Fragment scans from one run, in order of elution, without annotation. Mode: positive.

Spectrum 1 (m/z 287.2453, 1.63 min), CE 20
204.8928=100.0
170.9404=89.4
222.9486=59.7
171.1503=58.4
232.2804=49.4
228.0248=40.6
178.9529=35.2
227.1288=30.1
112.1109=29.1
191.2051=25.9
204.9569=23.7
87.9459=22.5
166.9061=22.5
251.8358=21.9

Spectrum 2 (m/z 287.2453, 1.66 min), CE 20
204.9062=100.0
226.9015=47.2
170.9405=37.1
98.9517=30.1
160.8918=21.7
205.9362=21.4
167.8464=20.1
204.8175=18.9
171.1476=13.1
124.9438=12.7
152.1598=12.4
267.8992=10.7
170.9910=10.0
171.0616=8.8

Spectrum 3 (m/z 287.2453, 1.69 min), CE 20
204.8990=100.0
166.9203=57.2
51.0740=43.0
170.9455=34.6
212.8389=27.1
228.0431=24.0
120.1199=23.0
96.9476=19.7
250.0082=18.3
150.9724=15.3
182.8696=14.3
218.8469=13.4
148.9084=12.3
93.9875=10.5

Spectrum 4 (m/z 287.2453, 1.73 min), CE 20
180.9044=100.0
182.9109=33.0
112.8913=25.9
164.9386=24.1
204.9075=12.1
112.1114=8.7
212.8551=8.5
143.8388=8.3
240.9076=7.4
181.9022=7.0
160.9126=6.3
142.8964=6.1
213.0930=5.7
91.9105=4.8

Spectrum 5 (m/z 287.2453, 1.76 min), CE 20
112.8964=100.0
180.9020=23.9
96.9186=13.8
182.9100=8.8
114.8892=7.6
82.9474=7.4
205.9065=5.1
75.0830=4.1
240.8014=3.8
244.0570=3.2

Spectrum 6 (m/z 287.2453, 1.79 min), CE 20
112.8953=100.0
96.9237=13.5
212.8605=10.0
180.9227=7.5
247.9410=7.2
82.9417=5.1
100.9181=5.0
164.9166=4.5
226.2014=4.3
242.0141=3.7
247.9822=3.6

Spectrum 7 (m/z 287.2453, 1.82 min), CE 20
112.8980=100.0
96.9194=12.1
180.9053=10.6
84.0780=10.3
82.9466=7.0
230.0168=6.1
98.9234=5.5
112.9770=4.5
100.0755=4.5
247.0533=4.3
155.0601=3.5

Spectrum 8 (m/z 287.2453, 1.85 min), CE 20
112.8955=100.0
84.0805=13.7
96.9183=8.2
102.9294=7.0
180.9180=6.3
117.1046=4.6
171.1587=4.3
82.9437=3.9
132.1139=3.4
120.9690=3.4
170.8510=3.2
173.1463=3.1
193.0164=3.1
158.0871=3.1

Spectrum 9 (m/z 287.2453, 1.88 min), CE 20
112.8966=100.0
120.9697=64.9
96.9190=31.9
128.0710=23.8
171.1071=23.8
172.9315=19.8
180.8898=19.7
180.9290=17.4
212.8541=13.9
234.1925=9.5
104.1046=9.0
135.9772=8.9
230.0994=7.9
250.7598=7.3

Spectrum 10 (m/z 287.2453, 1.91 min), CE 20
112.8960=100.0
120.9632=36.1
106.9532=35.1
156.0843=32.8
118.0697=20.4
170.8796=17.6
180.8944=14.2
106.9842=13.3
180.8060=11.0
279.0132=10.6
250.1633=9.8
225.9198=9.5
227.0177=9.3
61.0399=9.0

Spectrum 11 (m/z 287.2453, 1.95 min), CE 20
98.0653=100.0
193.0870=76.4
156.0773=63.1
154.8214=56.7
112.8920=44.6
140.0707=44.6
124.0716=44.0
170.1126=34.3
132.9686=34.2
114.8898=32.0
156.0448=31.1
181.8389=30.1
118.0826=29.1
158.1076=26.3

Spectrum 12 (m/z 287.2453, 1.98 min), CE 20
156.0833=100.0
115.0829=95.8
71.0285=91.0
179.0311=70.3
120.9138=59.6
176.9407=59.0
83.0596=58.2
115.1067=53.2
184.1023=52.0
112.8890=43.7
99.0567=42.5
174.7995=42.0
137.0644=39.6
137.9089=37.7

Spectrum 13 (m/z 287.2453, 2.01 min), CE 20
112.8847=100.0
114.0759=75.7
211.1210=69.9
149.0234=61.0
170.9900=57.6
221.0207=50.0
137.0763=46.6
228.8200=42.9
114.0531=41.8
178.8823=40.5
112.9118=39.3
156.0824=35.1
175.1209=34.7
92.8830=31.6

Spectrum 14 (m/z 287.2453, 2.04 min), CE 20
114.0676=100.0
96.0624=93.8
70.0579=91.7
174.8938=64.3
152.0317=54.3
222.9148=51.8
200.2473=35.8
279.7581=34.1
70.0827=32.6
132.8814=27.1
166.8454=26.6
122.9750=26.1
106.9853=25.7
233.2292=25.7

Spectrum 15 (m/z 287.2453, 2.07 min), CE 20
114.0782=100.0
136.0763=73.5
224.0619=66.6
145.1642=60.7
109.0458=58.7
93.1242=58.1
159.0625=57.6
182.8634=54.2
56.0563=52.6
173.0029=48.8
273.7700=48.3
269.7451=43.8
167.2129=43.1
229.1438=43.0

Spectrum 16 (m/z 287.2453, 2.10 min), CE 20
193.8546=100.0
174.0820=98.4
160.1048=93.8
165.8896=75.5
238.9004=66.0
152.8685=65.1
195.1186=63.5
78.0500=62.9
97.8726=61.1
175.0956=60.8
242.1454=60.4
112.9431=57.2
202.9669=56.7
237.2716=56.7

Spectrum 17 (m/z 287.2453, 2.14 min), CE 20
114.0685=100.0
94.9260=66.9
175.1261=64.7
174.1207=42.5
103.1345=34.7
100.0730=34.6
198.1584=34.3
249.0163=25.6
81.9786=25.4
130.0763=21.8
233.9090=20.3
109.9168=20.2
67.0562=19.5
167.9558=19.3

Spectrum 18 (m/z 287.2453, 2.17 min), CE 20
156.0721=100.0
83.0054=61.6
153.0259=50.7
241.2035=40.9
142.0620=34.8
160.0837=32.0
98.0848=30.0
151.0061=29.5
178.2118=25.8
123.9756=21.2
210.1048=20.6
263.8300=20.1
71.0936=19.6
188.2121=19.5

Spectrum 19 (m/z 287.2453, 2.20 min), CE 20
131.0502=100.0
157.0545=84.6
114.0787=46.3
60.0540=37.6
104.0598=37.2
84.0434=33.5
116.0359=28.0
175.0830=23.6
239.2909=21.1
100.0549=19.7
111.0604=19.2
92.0904=18.4
91.0419=16.7
182.0802=16.7

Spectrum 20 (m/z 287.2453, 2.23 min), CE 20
174.1174=100.0
154.0805=67.3
114.0602=63.2
130.0440=61.1
174.1605=45.7
136.0406=44.9
175.0705=36.1
113.0641=32.1
84.0477=30.0
94.0587=26.7
243.1797=25.3
149.0214=23.9
111.0642=23.7
189.0672=23.3

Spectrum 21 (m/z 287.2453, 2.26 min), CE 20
175.0695=100.0
174.1128=84.4
135.1184=37.7
166.0907=33.9
89.0518=32.4
180.0648=31.1
196.0463=28.0
165.0870=25.1
106.0621=24.7
83.0593=24.7
281.1437=24.6
149.0561=22.9
156.0706=21.9
121.0564=20.0

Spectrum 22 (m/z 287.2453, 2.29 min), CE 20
116.0796=100.0
84.0415=87.2
114.0722=84.9
106.0684=73.9
166.0830=70.9
137.0599=57.9
154.0847=53.8
174.1092=44.6
181.2030=43.3
204.2355=41.1
126.9364=40.2
134.0681=30.6
145.1307=27.7
134.0886=27.3

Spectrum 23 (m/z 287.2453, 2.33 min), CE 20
132.1013=100.0
70.0613=77.5
138.0516=63.5
116.0639=62.1
174.1068=59.0
100.0816=51.9
125.0577=51.8
134.0691=45.5
127.0610=35.3
116.1072=34.6
137.0541=33.2
115.0618=32.8
175.0617=29.1
158.0883=28.0

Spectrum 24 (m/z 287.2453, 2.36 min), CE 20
70.0656=100.0
116.1111=55.9
149.0099=49.6
182.1016=49.0
166.0902=48.4
116.0274=45.6
156.0586=43.0
157.0890=41.7
154.0642=35.2
136.9258=29.8
154.0977=26.0
116.0707=25.9
84.0533=25.7
137.0524=23.4

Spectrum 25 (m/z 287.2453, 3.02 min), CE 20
114.0660=100.0
174.0909=60.9
100.0796=56.1
145.1250=51.9
132.0745=44.2
112.1134=27.5
128.1228=27.3
121.0369=26.9
70.0581=21.9
99.0929=21.8
277.2999=16.6
155.0583=14.2
189.1188=12.9
76.0460=12.7

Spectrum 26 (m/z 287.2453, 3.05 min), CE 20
114.0629=100.0
171.1669=59.1
86.0620=52.8
100.0791=49.0
174.0853=48.5
195.0323=45.4
115.0838=28.9
88.0172=26.4
90.0538=22.1
76.0445=22.0
104.0810=19.8
144.1111=19.7
100.1168=12.3
86.0928=11.9

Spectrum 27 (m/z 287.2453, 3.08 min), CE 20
114.0563=100.0
100.0714=57.9
174.1290=44.6
198.0734=31.8
171.1556=31.0
129.1025=29.1
115.0468=22.3
144.0970=21.7
180.1077=19.2
166.0834=18.1
111.1034=17.7
58.9262=17.1
155.0352=14.8
70.0655=14.4

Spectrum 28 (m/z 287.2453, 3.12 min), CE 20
114.0554=100.0
174.0849=53.0
144.1023=39.4
70.0667=33.3
111.0576=23.1
144.0556=19.9
86.0917=16.7
195.0468=12.2
171.1401=11.5
86.9840=11.0
68.0473=10.6
115.0519=8.9
143.0915=7.9
144.1477=7.8

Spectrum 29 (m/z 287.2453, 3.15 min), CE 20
114.0522=100.0
171.1499=34.6
174.0909=27.2
110.0543=20.8
70.0351=18.2
177.0272=16.7
60.0815=13.2
171.0220=12.9
144.1009=12.4
70.0629=11.7
100.0773=11.7
84.0794=10.9
237.9551=10.5
241.0737=10.3

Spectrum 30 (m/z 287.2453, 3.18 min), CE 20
114.0535=100.0
100.0754=49.9
143.0765=25.4
174.0875=18.4
74.0048=13.9
110.0683=13.9
111.0543=11.6
71.0530=11.6
227.0689=11.4
144.0935=11.3
188.0964=11.0
79.0220=9.7
60.0845=8.1
125.0573=7.7

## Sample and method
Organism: Homo sapiens
Preparation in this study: Urine thawed, centrifuged; synthetic standard diluted 1:100 in water or urine. Reversed-phase LC (Atlantis T3 C18 3.5 µm), Agilent LC-MS/MS.
Run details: material: urine; method: reversed phase C18 LC-MS/MS, Agilent; chromatography: Reversed phase; Atlantis T3 reverse-phase C18 3.5µm column (2.1 by 150mm; treatment: MS/MS
Study: N-acetylisoputreanine-g-lactam Identification
Repository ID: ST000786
